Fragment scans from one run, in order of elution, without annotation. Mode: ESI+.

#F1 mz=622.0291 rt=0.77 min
<pre>
212.9163,19
227.9848,12
228.9106,11
229.9193,9
254.9263,12
289.9395,11
291.9362,12
316.8322,12
393.9781,11
401.3933,13
413.9825,16
431.8051,15
434.3282,9
476.0045,8
479.6646,9
534.6224,16
536.0906,15
536.1400,13
540.0005,15
541.2069,19
566.5833,9
622.0266,100
</pre>

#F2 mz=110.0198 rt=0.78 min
<pre>
77.9964,18
87.0024,23
88.0057,23
96.0123,26
99.9480,21
110.0205,100
</pre>

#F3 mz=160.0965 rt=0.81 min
<pre>
82.0249,17
97.9681,46
100.0740,100
100.1063,4
101.0680,12
141.0555,12
141.9585,39
142.9634,11
160.0963,12
</pre>

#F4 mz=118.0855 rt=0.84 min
<pre>
118.0871,100
118.1250,9
118.1741,3
</pre>

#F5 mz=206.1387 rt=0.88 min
<pre>
114.9677,19
139.0710,20
188.0628,12
188.1257,33
206.1365,100
</pre>

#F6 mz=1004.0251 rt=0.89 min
<pre>
82.9410,4
215.9835,9
429.6718,14
431.0801,26
450.8424,17
552.7675,16
594.8379,14
614.6568,21
644.0325,18
670.6107,19
709.3558,20
721.7406,17
764.1869,28
826.6616,5
831.6191,12
871.7614,16
934.3572,15
943.9976,100
945.0038,29
985.0366,9
</pre>

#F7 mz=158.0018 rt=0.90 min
<pre>
96.9881,24
97.0064,20
116.0734,26
116.9751,48
128.9520,30
130.0060,18
139.9696,21
147.8837,5
147.9712,12
158.0034,100
</pre>

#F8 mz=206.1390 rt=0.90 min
<pre>
86.0946,15
98.9884,22
142.1318,13
145.9278,17
163.9417,17
186.9651,19
188.1279,27
206.1411,100
</pre>

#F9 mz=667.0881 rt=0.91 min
<pre>
227.9197,4
254.9283,10
267.9397,3
268.9841,4
306.9922,5
351.9696,6
393.9731,8
419.0064,5
438.9652,4
476.0035,4
477.9869,4
508.9548,6
528.9404,5
540.0004,6
540.9451,4
541.1459,5
558.0187,7
579.1772,4
621.9136,5
622.0287,100
623.0411,24
665.4947,5
</pre>

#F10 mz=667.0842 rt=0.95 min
<pre>
224.9810,10
233.9525,5
248.9170,6
289.9449,6
312.9793,6
333.9548,5
391.9655,7
393.9747,6
413.9851,6
415.9593,4
475.7780,7
479.8607,5
539.9950,9
543.9012,5
558.0037,7
563.8550,6
618.6807,4
621.9694,5
622.0229,100
622.1404,6
623.0394,11
623.1197,8
</pre>

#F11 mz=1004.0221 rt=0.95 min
<pre>
641.7886,8
759.8535,15
837.2781,15
916.5636,9
943.9941,100
944.1074,12
944.2623,6
944.5679,9
945.0150,15
945.9801,7
946.0078,8
949.5969,4
</pre>

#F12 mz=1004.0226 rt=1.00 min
<pre>
645.0083,12
667.7305,12
753.8085,10
764.9230,13
777.3795,15
801.3428,11
899.4061,12
943.9925,100
945.0075,30
946.0286,8
</pre>

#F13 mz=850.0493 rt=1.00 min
<pre>
230.0479,25
319.9383,38
557.8610,20
563.9647,28
663.9443,22
675.9182,25
686.8228,15
716.8273,25
751.1636,21
751.7722,15
807.9977,100
808.7652,6
809.0175,23
848.0330,22
</pre>

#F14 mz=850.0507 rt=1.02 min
<pre>
228.1201,11
420.8894,13
461.7332,16
543.9664,15
544.8730,7
563.8827,6
563.9670,8
564.9755,10
637.4104,7
693.9725,8
786.2726,9
808.0043,100
809.0481,20
809.6661,6
850.0555,13
</pre>

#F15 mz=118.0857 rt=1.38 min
<pre>
118.0857,100
118.1064,45
118.4363,4
</pre>

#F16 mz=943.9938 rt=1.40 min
<pre>
453.8269,10
510.8365,5
552.5728,2
587.1468,7
635.3536,10
638.8096,12
656.6106,4
662.6475,5
686.9506,2
688.9370,3
781.3062,7
846.7546,4
861.8945,8
872.8714,5
876.6661,11
930.2382,4
943.9819,100
</pre>

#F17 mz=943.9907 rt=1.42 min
<pre>
170.0286,22
330.8116,23
578.9346,23
635.1679,13
655.6943,14
792.6290,11
807.9785,9
810.9798,12
852.9199,4
900.0908,10
943.9940,100
</pre>

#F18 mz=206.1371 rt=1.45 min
<pre>
77.0732,24
101.9466,20
164.0538,4
170.1212,18
181.9460,12
186.9004,3
186.9650,10
187.0293,6
188.0338,11
188.1158,12
189.0011,14
206.1367,100
</pre>

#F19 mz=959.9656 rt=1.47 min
<pre>
143.0513,26
199.0581,36
569.8800,21
579.0130,30
642.9924,24
744.6335,19
822.9802,25
922.0028,26
959.9632,100
</pre>

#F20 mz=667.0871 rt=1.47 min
<pre>
186.9653,7
225.9873,7
265.9480,9
301.2136,8
331.9508,5
333.9489,9
334.9423,7
350.8644,7
351.9488,7
351.9793,7
372.8798,8
406.1060,5
415.9697,11
451.7889,6
475.9920,5
477.9797,6
544.8425,7
563.1075,5
622.0292,100
623.0211,15
623.8409,5
629.1400,5
</pre>

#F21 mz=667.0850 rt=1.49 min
<pre>
82.9442,5
250.9076,4
290.9164,4
291.9463,8
299.8983,6
308.9413,4
350.7997,2
351.9534,3
380.9048,6
393.9798,10
394.9497,3
442.8684,4
463.2171,4
475.9851,8
540.0115,10
556.8648,4
586.9455,2
593.5146,6
622.0311,100
623.0330,15
638.7005,2
</pre>

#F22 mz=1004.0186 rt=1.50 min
<pre>
236.1133,9
733.6663,6
773.7353,8
825.8835,5
833.6447,5
862.5922,2
884.3129,8
922.9218,11
935.5687,12
942.9401,8
943.8286,8
943.9892,100
945.0080,27
945.9791,10
946.5762,9
948.0184,2
951.8903,2
985.0172,3
992.4722,6
</pre>

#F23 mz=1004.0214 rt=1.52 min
<pre>
447.0531,12
492.0153,8
549.7347,17
655.9630,8
768.9501,5
844.9465,19
922.0677,9
944.0024,100
944.9957,46
</pre>

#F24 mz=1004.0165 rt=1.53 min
<pre>
83.0231,8
259.0576,14
506.7581,10
660.9656,19
847.7198,2
928.0638,8
944.0020,100
944.9935,40
945.9977,9
985.0233,13
</pre>

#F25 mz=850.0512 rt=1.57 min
<pre>
363.2126,14
523.9451,12
561.9104,12
563.9741,24
602.6859,7
675.9762,24
676.7891,6
680.2468,11
695.9994,12
701.0424,16
706.8529,18
716.7798,5
735.8837,8
766.9731,4
807.9996,100
809.0005,13
809.5097,5
850.0533,19
</pre>

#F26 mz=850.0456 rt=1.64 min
<pre>
397.9581,13
446.9198,10
505.0567,20
530.7601,13
545.8401,12
557.8983,18
561.9932,12
619.8123,12
644.0175,17
675.9731,7
696.0398,26
728.5072,6
755.7845,25
755.9789,10
763.5745,20
792.3983,10
806.0198,15
807.9926,100
808.2313,19
808.5491,4
809.0018,22
847.5158,8
</pre>

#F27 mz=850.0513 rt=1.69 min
<pre>
226.0927,24
228.1243,18
339.9388,19
554.0013,12
628.6602,16
635.9564,7
675.9706,11
686.8618,9
695.9738,11
699.2811,12
701.8886,16
708.0819,8
737.9194,10
755.0811,9
800.6339,5
808.0024,100
808.9976,26
816.0254,17
850.0405,25
</pre>

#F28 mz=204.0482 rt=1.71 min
<pre>
118.9384,8
158.0803,10
169.0796,4
174.1223,7
184.9686,6
186.9587,13
187.0188,46
187.0555,5
204.0486,100
</pre>

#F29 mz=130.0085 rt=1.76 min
<pre>
100.9412,84
113.0623,100
113.9655,99
</pre>

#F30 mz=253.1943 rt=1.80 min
<pre>
121.0987,93
180.0988,100
212.9658,84
</pre>

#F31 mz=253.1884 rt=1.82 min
<pre>
132.0131,81
149.0198,100
153.1578,68
156.0646,61
161.9062,67
164.8960,67
170.1151,100
180.1161,100
183.2136,82
</pre>

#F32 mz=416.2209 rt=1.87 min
<pre>
105.0656,100
129.0574,14
155.0786,13
181.1123,10
186.1183,5
188.1008,17
195.1154,11
216.0976,50
220.1043,12
221.0605,15
228.1251,17
229.1255,15
245.1126,14
247.1159,14
274.1233,13
283.1808,11
307.1900,10
334.1946,17
365.7170,13
391.2352,16
396.2675,9
416.2245,57
</pre>

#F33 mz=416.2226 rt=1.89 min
<pre>
87.0581,22
127.0922,36
155.0543,24
165.0990,24
181.0609,28
185.9668,21
195.1144,17
212.1385,17
216.0981,100
237.1355,52
246.1124,15
265.1608,18
266.1219,18
283.1811,18
311.9305,18
328.2114,16
334.0753,22
345.2234,18
359.2465,17
365.0402,15
394.8672,29
414.2787,32
</pre>

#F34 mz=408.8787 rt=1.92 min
<pre>
115.0877,16
127.0615,21
127.0847,100
127.1206,26
155.0808,80
157.0865,19
194.1286,19
198.1208,39
213.1133,18
222.0887,23
226.1217,22
240.1630,16
245.1150,16
253.1159,28
254.1600,15
292.0211,20
296.1609,25
330.6755,19
335.1447,21
354.1686,16
380.1692,31
390.2207,21
</pre>

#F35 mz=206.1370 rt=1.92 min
<pre>
76.0855,23
95.0492,14
102.0566,14
159.9674,15
170.0775,13
186.9568,32
188.0242,10
188.1327,12
189.0145,30
192.0441,11
206.1377,100
</pre>

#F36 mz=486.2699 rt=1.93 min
<pre>
126.0555,62
155.0421,43
155.0814,70
186.1232,44
205.9592,18
227.0957,28
244.1224,59
282.8189,25
312.1871,42
380.2183,33
381.2135,30
384.2014,15
399.2054,23
409.2233,24
409.2895,38
409.7201,15
411.2413,29
426.0235,27
444.8753,23
469.1738,35
477.2711,14
486.2679,100
</pre>

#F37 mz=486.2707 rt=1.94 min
<pre>
80.9473,12
127.0876,15
155.0804,63
156.0832,30
186.1235,17
188.1255,15
195.1177,17
201.0354,15
244.1270,30
252.1321,20
253.1367,14
259.0728,12
283.1841,33
283.8961,13
309.1200,11
380.2138,19
382.2278,14
388.0386,12
408.7010,12
409.2297,31
409.7446,34
486.2661,100
</pre>

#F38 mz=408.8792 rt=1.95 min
<pre>
95.9155,17
115.0854,21
127.0865,100
155.0815,61
206.1018,28
213.1268,22
216.0973,33
226.1197,42
237.1393,32
254.1497,7
309.1871,19
310.1817,30
318.0985,22
322.1723,33
333.1852,22
334.1647,14
371.8371,22
372.0121,5
386.2450,23
</pre>

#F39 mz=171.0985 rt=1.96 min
<pre>
130.0030,5
140.9533,8
148.0184,9
171.1004,100
</pre>

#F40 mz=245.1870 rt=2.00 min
<pre>
187.0154,20
204.0439,100
204.8963,15
205.0521,24
245.1850,35
</pre>

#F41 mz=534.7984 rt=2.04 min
<pre>
126.0530,32
128.0972,21
155.0802,49
167.1220,17
195.1052,38
198.0829,15
239.0094,10
252.1155,13
252.1629,9
262.0939,14
281.1257,13
312.1857,28
324.9771,9
370.9320,17
372.2446,14
380.2242,28
457.7563,23
463.2580,13
477.2848,10
510.1940,14
513.0898,20
534.8061,100
</pre>

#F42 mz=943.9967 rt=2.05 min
<pre>
266.9855,24
346.1942,10
366.1638,27
412.8804,14
461.9008,19
642.6036,8
701.9985,16
727.7222,22
730.7876,17
756.8572,13
762.5475,4
811.9764,12
815.7225,11
818.4522,16
898.9234,10
941.4436,15
944.0051,100
</pre>

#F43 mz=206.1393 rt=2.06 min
<pre>
91.0544,28
104.0605,15
124.1193,17
137.0075,4
170.1164,19
177.0310,14
186.9603,13
188.0207,11
188.1246,12
206.1417,100
</pre>

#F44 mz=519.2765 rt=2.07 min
<pre>
83.0423,15
147.0786,33
185.0893,19
205.0731,15
206.9962,22
220.1187,20
225.1330,14
241.0851,19
241.1772,17
258.1351,16
268.1360,18
281.1239,22
342.1824,21
390.7397,27
390.9594,16
417.2372,22
422.2153,18
477.8912,20
499.7917,15
509.9981,23
511.2702,15
519.2759,100
</pre>

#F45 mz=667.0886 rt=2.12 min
<pre>
250.9012,9
289.9352,8
312.9573,9
321.8393,4
354.1246,15
393.9658,10
413.9618,3
455.9824,10
456.8881,8
511.2420,13
525.0363,3
538.1023,12
540.0308,20
540.9960,7
588.9892,7
608.2615,8
622.0294,100
623.0331,8
624.0223,3
</pre>

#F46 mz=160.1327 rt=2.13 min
<pre>
86.0962,38
87.1028,12
98.0108,12
100.9441,10
113.9626,19
128.9500,11
141.9571,30
146.9616,13
160.1312,100
</pre>

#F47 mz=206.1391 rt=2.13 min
<pre>
80.9452,23
128.9494,12
166.9602,5
170.1242,27
186.9598,24
188.1310,25
189.1311,18
206.1367,100
</pre>

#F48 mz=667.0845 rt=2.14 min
<pre>
227.9207,8
232.9124,11
266.1038,13
291.9376,10
330.0255,7
332.8160,10
334.8205,7
349.9702,7
362.7230,7
393.9675,7
400.8486,6
414.9754,5
416.7335,11
455.9859,9
460.0249,7
475.9762,7
486.9556,13
539.9958,9
566.7509,9
622.0329,100
622.0939,7
623.0322,15
</pre>

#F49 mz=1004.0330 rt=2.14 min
<pre>
511.9603,28
567.7884,12
577.2924,5
579.0333,24
655.8581,13
729.1436,25
752.0055,15
776.1125,9
803.9805,17
816.2617,18
829.0403,9
877.6255,14
880.7578,16
929.5541,9
932.7084,15
942.6161,8
943.9858,100
944.9722,25
945.9722,7
948.0144,15
955.7083,23
</pre>

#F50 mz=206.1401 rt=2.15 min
<pre>
102.0579,13
150.1047,9
163.9392,13
174.1104,8
184.9729,10
188.0246,28
206.1410,100
</pre>

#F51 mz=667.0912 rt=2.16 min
<pre>
267.1239,9
267.9378,10
339.1823,10
388.7970,8
413.9869,13
415.9856,14
430.8582,6
471.1256,7
475.9739,8
477.9834,10
506.1790,12
509.3206,9
540.0093,12
621.9351,9
622.0366,100
622.1319,12
622.9334,6
622.9968,8
623.0377,25
646.8739,7
651.1278,9
</pre>

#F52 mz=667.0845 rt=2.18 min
<pre>
205.0793,11
209.0772,14
213.1225,17
254.9249,11
265.1501,9
280.9847,12
289.9413,14
294.8236,9
352.9494,20
383.9060,11
455.9929,13
457.0043,13
475.2216,17
478.9874,14
540.0009,12
551.8968,13
558.0177,18
561.6055,10
609.7873,18
622.0319,100
622.0865,19
623.0361,16
</pre>

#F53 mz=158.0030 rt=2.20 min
<pre>
113.9644,29
116.9715,9
125.0013,100
</pre>

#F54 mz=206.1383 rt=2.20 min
<pre>
123.9569,16
128.9369,9
169.0169,11
186.9552,9
187.9506,9
188.1299,9
206.1362,100
</pre>

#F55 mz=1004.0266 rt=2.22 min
<pre>
157.0626,15
203.1128,14
226.1271,14
257.1098,23
270.1276,14
283.1171,20
301.1314,15
339.0897,11
411.2120,17
451.1947,26
451.2419,10
460.1586,11
565.2689,17
627.2911,12
644.0152,15
770.3673,11
849.0147,15
891.4737,15
943.9842,100
945.0038,24
945.9256,17
948.8131,12
</pre>

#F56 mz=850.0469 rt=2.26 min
<pre>
227.9247,21
228.1270,12
251.1258,18
452.9337,21
499.1197,20
510.9965,16
524.8128,21
540.6762,4
634.6837,17
653.9055,17
765.1225,17
776.9212,22
787.7827,13
808.0046,100
809.9986,24
845.5432,22
850.0440,23
</pre>

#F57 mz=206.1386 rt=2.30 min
<pre>
170.1180,13
179.1043,11
188.1250,26
196.9728,11
206.1406,100
</pre>

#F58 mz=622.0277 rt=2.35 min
<pre>
167.9390,3
227.9184,4
228.9122,5
245.9384,6
248.9184,4
265.9404,3
267.9434,11
269.9398,10
313.9677,4
331.9557,4
332.9299,4
336.9318,7
390.8915,5
457.8036,4
477.9901,5
498.9727,5
520.0228,4
535.9974,4
539.9994,9
559.1676,4
579.0422,4
622.0301,100
</pre>

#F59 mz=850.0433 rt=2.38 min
<pre>
226.1128,12
258.9584,10
300.9220,16
388.7339,9
392.8534,15
439.9094,9
447.9854,17
500.0128,12
500.6592,14
537.3997,13
597.0588,5
637.1273,18
652.1323,14
652.4631,14
655.9691,13
675.9583,18
769.7050,14
780.7705,9
793.3484,14
808.0059,100
808.0639,19
809.0170,14
</pre>

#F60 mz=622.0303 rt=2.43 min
<pre>
224.9532,3
225.9293,4
228.9093,4
245.9091,4
248.9171,3
248.9585,5
267.9345,4
270.9233,4
291.9415,3
351.9588,6
376.0521,4
393.9786,5
412.9467,5
413.9735,6
414.9644,3
415.9686,5
445.0466,4
475.9691,3
476.9936,5
540.0148,10
558.0289,3
622.0267,100
</pre>

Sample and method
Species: Homo sapiens
Acquired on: maXis
Material: saliva
Clinical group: healthy, caries free
Extract: methanol-water (4:1)
Dentition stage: Mixed
Method: C18 reverse phase, ESI positive, maXis
Data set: Children Saliva
Repository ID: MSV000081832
